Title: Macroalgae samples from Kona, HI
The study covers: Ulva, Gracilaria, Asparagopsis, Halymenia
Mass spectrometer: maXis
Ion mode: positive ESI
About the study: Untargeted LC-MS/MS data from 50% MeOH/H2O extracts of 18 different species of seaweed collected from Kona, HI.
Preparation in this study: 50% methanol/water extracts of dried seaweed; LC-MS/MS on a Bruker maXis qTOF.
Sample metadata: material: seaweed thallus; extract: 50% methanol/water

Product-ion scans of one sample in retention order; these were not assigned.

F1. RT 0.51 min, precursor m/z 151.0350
major at m/z 82.0140 86.9929 100.0247 105.0033 110.0088 118.0352 123.0136 128.0192 146.0299.
minor at m/z 83.0150 87.9943 88.9906 96.9884 106.0055 107.0008 111.0100 129.0205 130.0172.

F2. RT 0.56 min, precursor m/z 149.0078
major at m/z 82.0149 86.9929 100.0239 105.0027 110.0091 123.0130 125.9917 128.0189 146.0289.
minor at m/z 84.0813 87.9932 89.0181 96.9893 118.0342 126.9904 129.0254 134.9995 138.0003.

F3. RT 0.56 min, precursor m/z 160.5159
major at m/z 100.0244 125.9932 126.9921 134.9972 137.9996 142.9869 149.0086.
minor at m/z 98.0228 107.9819 119.9871 133.9821 135.9972.

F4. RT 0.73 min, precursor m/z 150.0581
major at m/z 82.0142 86.9931 100.0249 105.0038 110.0089 123.0137 128.0192 135.0303 146.0306.
minor at m/z 87.9934 88.9900 96.9885 106.0048 111.0103 118.0356 124.0152 129.0205 131.0192.

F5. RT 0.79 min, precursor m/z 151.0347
major at m/z 82.0140 86.9933 87.9941 100.0247 105.0034 110.0087 118.0336 123.0135 128.0191 146.0305.
minor at m/z 96.9883 101.0249 106.0053 110.0356 111.0111 129.0206 131.0187 135.0298.

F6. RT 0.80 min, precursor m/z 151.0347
major at m/z 82.0143 86.9929 87.9940 96.9882 100.0240 105.0033 106.0034 110.0088 123.0135 128.0192 135.0300 146.0292.
minor at m/z 88.9908 106.9999 110.0354 118.0344 129.0201 131.0195.

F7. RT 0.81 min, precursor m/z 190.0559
major at m/z 103.0060 119.0012 137.0116 139.0091 146.9953 155.0224 156.0249.
minor at m/z 103.9788 105.0024 120.0022 120.9978 121.9868 131.0173 138.0146 149.0298 157.0186 165.0068 167.0028.

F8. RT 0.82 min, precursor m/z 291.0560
major at m/z 126.9722 131.0182 139.0238 157.0342 162.9938 164.9915 172.9774 174.9745 175.0446 185.0291 189.0073 190.9879 191.9912 192.9861 217.0046.
minor at m/z 154.9673 156.9651 193.0556.

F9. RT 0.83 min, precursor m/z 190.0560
major at m/z 103.0062 119.0012 120.9981 137.0116 138.0130 139.0078 146.9958 155.0220 165.0073.
minor at m/z 86.9941 105.0027 120.0034 121.9890 131.0181 139.9971 149.0300 156.0249 157.0195.

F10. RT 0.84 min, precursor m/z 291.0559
major at m/z 113.0081 129.0390 131.0193 139.0237 147.0500 149.0295 154.9678 157.0338 162.9947 172.9794 175.0448 189.0087 190.9897 192.9847 193.0552 216.9991.
minor at m/z 163.9945 185.0269.

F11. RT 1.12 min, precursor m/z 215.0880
major at m/z 98.0452 114.0400 132.0501 142.0352 150.0604 160.0452 178.0554.
minor at m/z 115.0412 116.0365 129.0271 133.0520 134.0483 147.0378 151.0621 152.0577 161.0459 162.0439 165.0489.

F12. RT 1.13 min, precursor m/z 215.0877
major at m/z 98.0452 114.0398 132.0503 142.0344 150.0611 160.0452.
minor at m/z 100.0424 115.0419 116.0370 129.0256 133.0517 134.0488 147.0380 149.0340 151.0618 152.0582 165.0483 178.0564.

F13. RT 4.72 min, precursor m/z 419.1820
major at m/z 236.1486 383.2040 384.2067.
minor at m/z 130.0874 147.0811 217.0818 237.1526 239.1257 385.2147 400.2668 419.1799.

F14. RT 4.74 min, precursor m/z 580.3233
major at m/z 236.1491 438.2254 508.3267 562.3143.
minor at m/z 237.1530 404.2669 439.2267 440.2242 490.3143 509.3288 526.2911 526.3405 544.3029 546.3086 563.3124 564.3130 578.3090 580.3151.

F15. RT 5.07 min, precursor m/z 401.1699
major at m/z 365.1931 401.1691.
minor at m/z 179.0669 240.1967 293.1390 347.1919 366.1994.

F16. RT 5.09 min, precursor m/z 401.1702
major at m/z 365.1942 401.1670.
minor at m/z 347.1823 363.1741 366.1976.

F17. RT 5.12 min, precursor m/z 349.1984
major at m/z 349.1992.
minor at m/z 86.0964 91.0540 107.0516 109.1010 121.0652 135.0787 137.0927 143.0857 145.0985 154.1213 159.0814 163.0720 169.1039 291.1953 347.1850.

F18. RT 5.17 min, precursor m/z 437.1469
major at m/z 293.1321 365.1930 366.1976 401.1699 437.1427.
minor at m/z 113.0574 133.0997 179.0687 181.0821 207.1002 209.1135 215.0418 347.1804 367.1923 402.1773 403.1653 435.2400.

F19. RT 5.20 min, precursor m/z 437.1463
major at m/z 365.1939 401.1690 403.1680 437.1464.
minor at m/z 179.0700 207.0991 209.1135 215.0429 293.1344 295.1499 347.1820 348.1880 366.1981 402.1736.

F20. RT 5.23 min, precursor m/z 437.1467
major at m/z 293.1353 365.1937 366.1995 401.1703 403.1670.
minor at m/z 179.0679 207.0983 209.1167 215.0430 347.1815 402.1750 437.1470.

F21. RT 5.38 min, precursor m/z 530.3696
major at m/z 236.1492 237.1527 390.2471 494.3509 512.3596.
minor at m/z 391.2528 404.2640 445.2586 495.3422 513.3598 530.3657.

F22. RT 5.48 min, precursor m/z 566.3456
major at m/z 236.1491 494.3468 512.3573 548.3344 566.3452.
minor at m/z 144.1010 237.1520 390.2483 404.2662 495.3510 513.3617 530.3243 530.3643 549.3382 550.3328.

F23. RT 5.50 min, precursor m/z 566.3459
major at m/z 236.1492 494.3479 512.3585 548.3350 566.3455.
minor at m/z 144.1019 237.1525 404.2627 495.3511 513.3622 530.3251 530.3679 549.3372 550.3323.

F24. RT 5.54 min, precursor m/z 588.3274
major at m/z 339.1759 465.2825 466.2841 486.3791 493.2770 501.2597 502.2633 503.2524 588.3284.
minor at m/z 236.1543 340.1826 367.1783 447.2679 449.2873 487.3839 494.2789 529.2513 531.2554.

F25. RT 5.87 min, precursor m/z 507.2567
major at m/z 236.1489 507.2574.
minor at m/z 329.0951 353.1689 355.1891.

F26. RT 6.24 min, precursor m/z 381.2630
major at m/z 363.2578 381.2643.
minor at m/z 109.0642 139.0770 171.0612 179.0684 181.1229 195.1367 210.1240 233.1893 277.1758 279.1945 364.2462.

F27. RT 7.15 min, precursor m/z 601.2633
major at m/z 601.2622.
minor at m/z 198.9616 228.9750 270.9857 288.9959 301.2104 345.0251 346.0269.

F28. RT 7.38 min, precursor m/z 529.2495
major at m/z 198.9749 216.9845 529.2537.
minor at m/z 124.9382 199.9781 435.1922 437.2057 527.2295.

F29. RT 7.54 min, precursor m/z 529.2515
major at m/z 198.9735 437.2039 438.2072 529.2469.
minor at m/z 199.9791 200.9498 216.9833 439.2119.

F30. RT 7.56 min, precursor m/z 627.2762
major at m/z 624.0337 627.2770.
minor at m/z 334.1529 541.9987 625.0274 625.2562 625.3212 625.4083.

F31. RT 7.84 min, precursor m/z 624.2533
major at m/z 622.0291.
minor at m/z 477.9898 540.0055.

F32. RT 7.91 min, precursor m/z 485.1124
major at m/z 485.1120.
minor at m/z 80.9499 90.9778 313.2758 371.1624 483.3351.

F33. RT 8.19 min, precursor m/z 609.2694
major at m/z 547.2330 548.2371 579.2617 591.2605 607.2538 609.2700.
minor at m/z 200.9483 519.2362 520.2466 531.2378 549.2425 550.2550 551.2568 559.2304 560.2430 577.2478 580.2598 592.2638.

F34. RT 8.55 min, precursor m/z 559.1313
major at m/z 559.1312.
minor at m/z 184.8900 225.0403 242.8478 287.0027.

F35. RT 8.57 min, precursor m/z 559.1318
major at m/z 559.1309.
minor at m/z 123.0400 184.8867 223.0629 225.0416 225.0617 357.0728 358.0656 377.1988.

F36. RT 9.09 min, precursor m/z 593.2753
major at m/z 533.2520 593.2752.
minor at m/z 184.8906 242.8504 284.8116 534.2549 591.2599.

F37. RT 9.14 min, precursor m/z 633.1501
major at m/z 633.1500.
minor at m/z 127.0381 145.0468 223.0601 299.0642 301.0623 355.0706 356.0714 357.0688 361.0314.

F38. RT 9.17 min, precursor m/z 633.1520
major at m/z 633.1487.
minor at m/z 184.8847.

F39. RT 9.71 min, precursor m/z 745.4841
major at m/z 489.2481 745.4868.
minor at m/z 91.0379 243.0847 313.2728 347.0945 467.2617 490.2507 497.3151 498.3177.

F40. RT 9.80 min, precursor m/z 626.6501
major at m/z 190.9020 623.0308 624.0336.
minor at m/z 191.9005 284.8112 311.2928 341.2429 382.3317 393.9686 415.9798 478.0019 478.9967 480.0122 540.0047 541.0090 542.0066 559.0195 625.0419.

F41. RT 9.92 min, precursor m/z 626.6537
major at m/z 190.9005 542.0129 623.0308 624.0341.
minor at m/z 347.0931 382.3310 393.9725 416.9807 477.9925 478.9854 541.0100 622.0291 625.0395.

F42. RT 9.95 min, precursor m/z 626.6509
major at m/z 190.9017 541.0118 623.0322 624.0323.
minor at m/z 191.8994 341.2439 395.9752 477.9922 478.9923 540.0089 542.0055 559.0148 560.0188 625.0401.

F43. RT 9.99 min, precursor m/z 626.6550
major at m/z 190.9022 541.0118 623.0297 624.0343.
minor at m/z 288.9900 331.9510 457.9809 476.9915 477.9965 478.9863 540.0135 542.0134 559.0306 560.0242 622.0298 625.0319.

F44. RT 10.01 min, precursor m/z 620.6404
major at m/z 393.9715 455.9880 475.9946 477.9890 540.0060 558.0171.
minor at m/z 269.9370 290.9259 291.9391 331.9541 351.9604 413.9782 415.9729 457.9838 478.9832 541.0076 559.0204.

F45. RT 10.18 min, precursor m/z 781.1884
major at m/z 781.1862.
minor at m/z 80.9477 190.9002 268.8211 284.8157 287.0103 299.0595 355.0719 356.0714 357.0630 373.0956 779.5270.

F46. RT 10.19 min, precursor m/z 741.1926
major at m/z 149.0434 167.0551 225.0423 239.0927 281.0548 285.0125 299.0616 300.0629 344.9763 359.0298 415.0383.
minor at m/z 226.0407 301.0608 347.0964 355.0724 360.0247 361.0307 429.0890.

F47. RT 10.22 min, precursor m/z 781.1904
major at m/z 781.1860.
minor at m/z 167.0587 190.9056 223.0632 284.8103 285.0098 342.7669 355.0664 356.0698 357.0631 430.0900.

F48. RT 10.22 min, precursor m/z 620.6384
major at m/z 393.9717 415.9719 455.9876 475.9927 477.9887 540.0070 558.0170.
minor at m/z 269.9344 284.8156 287.9482 289.9444 331.9524 333.9511 351.9593 353.9549 413.9807 457.9824 541.0084.

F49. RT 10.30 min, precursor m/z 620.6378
major at m/z 393.9718 413.9774 455.9893 475.9946 477.9918 540.0060 558.0163.
minor at m/z 125.9916 269.9379 287.9478 289.9429 331.9528 351.9616 353.9565 415.9713 457.9862 478.9874 541.0078.

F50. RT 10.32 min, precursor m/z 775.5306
major at m/z 497.3077 775.5330.
minor at m/z 158.9643 284.8137 347.0981 355.0741 498.3087 519.2913.

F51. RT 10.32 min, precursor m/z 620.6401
major at m/z 393.9699 413.9756 455.9885 475.9942 477.9869 540.0057 558.0187.
minor at m/z 284.8136 289.9451 291.9374 329.9597 331.9527 351.9624 353.9547 373.9637 415.9697 457.9856 541.0082.

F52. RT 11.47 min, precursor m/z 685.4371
major at m/z 685.4344.
minor at m/z 90.9761 158.9633 184.8863 216.9218 218.9217 226.9493 311.0031 649.9374.

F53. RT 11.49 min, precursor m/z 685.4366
major at m/z 685.4354.
minor at m/z 90.9760 158.9653 216.9223 218.9227 226.9502 243.9389 347.0944 683.6180.

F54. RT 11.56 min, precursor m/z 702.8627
major at m/z 158.9641 226.9520.
minor at m/z 90.9769 200.9507 294.9399 362.9260.

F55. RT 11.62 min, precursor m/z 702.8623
major at m/z 158.9640 226.9511.
minor at m/z 90.9760 227.9535 294.9380 362.9254 430.9217.

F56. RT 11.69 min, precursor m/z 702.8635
major at m/z 158.9646 226.9515 362.9245.
minor at m/z 90.9763 227.9561 294.9391 430.9128.

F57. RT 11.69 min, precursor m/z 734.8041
major at m/z 158.9640 226.9512.
minor at m/z 90.9769 294.9410 362.9260 430.9117 691.5063 732.5815.

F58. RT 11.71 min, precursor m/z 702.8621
major at m/z 158.9633 226.9511.
minor at m/z 90.9767 227.9546 294.9372 362.9242 430.9119.

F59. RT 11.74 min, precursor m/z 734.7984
major at m/z 158.9638 226.9510.
minor at m/z 90.9772 362.9247 430.9101.

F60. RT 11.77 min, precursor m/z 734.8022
major at m/z 158.9644 226.9516.
minor at m/z 90.9780 227.9536 294.9362 362.9246 430.9154 732.5756.

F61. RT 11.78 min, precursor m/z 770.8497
major at m/z 158.9639 226.9515 362.9260.
minor at m/z 90.9773 294.9399 430.9154.

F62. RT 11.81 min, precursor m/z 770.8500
major at m/z 226.9507 362.9253.
minor at m/z 90.9774 158.9639 227.9532 294.9380 430.9131.

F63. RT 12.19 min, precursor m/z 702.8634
major at m/z 158.9640 226.9507.
minor at m/z 90.9771 227.9550 294.9380 362.9268.

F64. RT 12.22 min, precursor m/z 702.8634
major at m/z 158.9637 226.9514.
minor at m/z 90.9764 294.9389 362.9246 430.9171.

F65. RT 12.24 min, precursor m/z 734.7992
major at m/z 158.9647 226.9510 362.9256.
minor at m/z 90.9765 294.9376 430.9104.

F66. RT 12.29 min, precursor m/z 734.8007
major at m/z 158.9639 226.9514.
minor at m/z 90.9759 294.9370 362.9282 430.9142.

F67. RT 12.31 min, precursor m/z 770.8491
major at m/z 158.9640 226.9510 362.9271.
minor at m/z 90.9760 227.9557 294.9392 430.9121.

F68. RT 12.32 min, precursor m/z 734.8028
major at m/z 158.9640 226.9511 362.9251.
minor at m/z 90.9775 227.9554 294.9376 430.9126.

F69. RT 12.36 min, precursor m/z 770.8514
major at m/z 158.9638 226.9512 362.9259.
minor at m/z 90.9772 227.9554 294.9400 430.9113.

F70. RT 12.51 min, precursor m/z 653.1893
major at m/z 347.0950 653.1918.
minor at m/z 90.9763 158.9642 164.9205 174.9528 200.9519 226.9523 242.9383 252.8758 310.9260 329.0826 336.9268 348.0993 378.9117 404.9121 447.1570 472.8976.

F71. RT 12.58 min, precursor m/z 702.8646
major at m/z 158.9638 226.9516 362.9269.
minor at m/z 90.9774 227.9549 294.9395 430.9142.

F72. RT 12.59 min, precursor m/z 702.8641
major at m/z 158.9641 226.9512.
minor at m/z 90.9769 294.9390 362.9261 430.9130.

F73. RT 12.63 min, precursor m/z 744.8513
major at m/z 200.9516 226.9510 336.9267 404.9138.
minor at m/z 90.9764 158.9650 337.9279 404.8367 472.8962.
